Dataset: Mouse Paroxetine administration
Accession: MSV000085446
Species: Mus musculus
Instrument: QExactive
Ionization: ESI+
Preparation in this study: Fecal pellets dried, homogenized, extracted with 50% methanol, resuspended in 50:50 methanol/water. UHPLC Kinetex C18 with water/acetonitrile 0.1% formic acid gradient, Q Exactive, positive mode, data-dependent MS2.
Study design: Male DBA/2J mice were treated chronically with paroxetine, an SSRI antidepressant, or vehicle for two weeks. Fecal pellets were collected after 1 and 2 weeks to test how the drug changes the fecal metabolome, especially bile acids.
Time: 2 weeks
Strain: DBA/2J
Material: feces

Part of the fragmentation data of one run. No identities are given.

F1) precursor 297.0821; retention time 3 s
| Product m/z | I [%] |
| :--- | :--- |
| 283.0310 | 100 |
| 161.9520 | 45 |
| 72.0983 | 44 |
| 161.8701 | 44 |
| 138.1272 | 42 |
| 99.0910 | 42 |
| 52.0455 | 38 |
